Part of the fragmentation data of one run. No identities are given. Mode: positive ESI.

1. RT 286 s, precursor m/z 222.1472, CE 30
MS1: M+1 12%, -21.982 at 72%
<pre>
58.0653 [100]
97.0462 [34]
109.9145 [35]
119.0499 [76]
163.0402 [49]
178.1234 [70]
215.7468 [33]
222.1492 [66]
</pre>

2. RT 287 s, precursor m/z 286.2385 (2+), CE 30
<pre>
70.7159 [20]
81.0701 [24]
93.2110 [17]
95.2190 [21]
100.6489 [16]
102.0914 [100]
118.0872 [18]
123.1174 [40]
270.2800 [40]
388.3062 [98]
506.4246 [17]
</pre>

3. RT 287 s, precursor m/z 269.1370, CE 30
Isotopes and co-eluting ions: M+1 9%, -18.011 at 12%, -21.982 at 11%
<pre>
52.7213 [15]
57.1212 [13]
164.9734 [16]
169.4734 [15]
269.1371 [100]
</pre>

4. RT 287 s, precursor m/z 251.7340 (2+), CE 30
<pre>
57.0701 [34]
58.0656 [10]
59.0495 [10]
67.0902 [10]
84.9931 [10]
100.9238 [10]
159.1271 [17]
193.0876 [19]
195.6713 [100]
196.1732 [23]
284.9049 [17]
359.0343 [10]
373.3080 [26]
390.3347 [28]
</pre>

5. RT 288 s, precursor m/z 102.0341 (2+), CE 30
<pre>
56.9649 [20]
58.5047 [7]
59.0605 [13]
61.0074 [5]
67.5101 [13]
70.0128 [36]
79.0181 [100]
79.5196 [3]
81.5207 [15]
88.0233 [27]
90.5261 [36]
99.5312 [6]
102.0340 [9]
</pre>

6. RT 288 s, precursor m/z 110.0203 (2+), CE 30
<pre>
77.9989 [42]
86.0066 [4]
87.0042 [100]
87.5056 [5]
88.0044 [6]
89.5069 [48]
90.0084 [3]
98.5123 [55]
99.0136 [5]
99.5124 [6]
110.0203 [38]
113.9639 [26]
131.9746 [14]
154.9906 [7]
</pre>

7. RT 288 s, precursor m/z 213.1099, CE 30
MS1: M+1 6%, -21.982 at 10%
<pre>
65.3544 [13]
70.2274 [13]
83.5451 [18]
92.1695 [15]
92.4894 [17]
213.1131 [100]
</pre>

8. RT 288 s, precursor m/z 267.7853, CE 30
<pre>
81.0704 [69]
85.0648 [55]
116.8393 [58]
123.1174 [100]
136.0622 [75]
143.8131 [57]
202.1096 [75]
</pre>

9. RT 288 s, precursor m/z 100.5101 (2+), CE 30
<pre>
55.0544 [5]
59.0606 [100]
60.0446 [13]
61.1039 [5]
79.0181 [11]
90.5261 [5]
98.4899 [4]
</pre>

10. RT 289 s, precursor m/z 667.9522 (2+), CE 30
<pre>
166.1598 [44]
184.1702 [100]
202.1078 [85]
284.1873 [48]
285.1846 [45]
375.7693 [63]
385.2693 [74]
476.3182 [54]
485.2866 [46]
517.3560 [98]
667.9571 [67]
868.5561 [56]
1151.7411 [61]
1152.7355 [49]
</pre>

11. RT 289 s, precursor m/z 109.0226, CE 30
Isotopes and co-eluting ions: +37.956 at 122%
<pre>
42.0340 [20]
77.0013 [4]
77.9989 [37]
86.0066 [9]
87.0042 [100]
96.0096 [4]
</pre>

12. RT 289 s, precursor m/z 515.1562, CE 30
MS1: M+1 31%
<pre>
139.0450 [4]
145.0293 [5]
177.0551 [100]
178.0576 [10]
181.1164 [5]
222.0412 [5]
270.2019 [5]
273.0076 [6]
</pre>

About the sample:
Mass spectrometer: Thermo Orbitrap Exploris 120
Study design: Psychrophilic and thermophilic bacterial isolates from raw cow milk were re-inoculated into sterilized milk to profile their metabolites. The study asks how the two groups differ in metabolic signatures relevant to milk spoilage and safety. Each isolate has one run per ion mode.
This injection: treatment: thermophilic isolate inoculated, 55 C for 48 hours; material: sterilized milk culture; strain: isolate BR2; method: positive ion mode; group: thermophile
Title: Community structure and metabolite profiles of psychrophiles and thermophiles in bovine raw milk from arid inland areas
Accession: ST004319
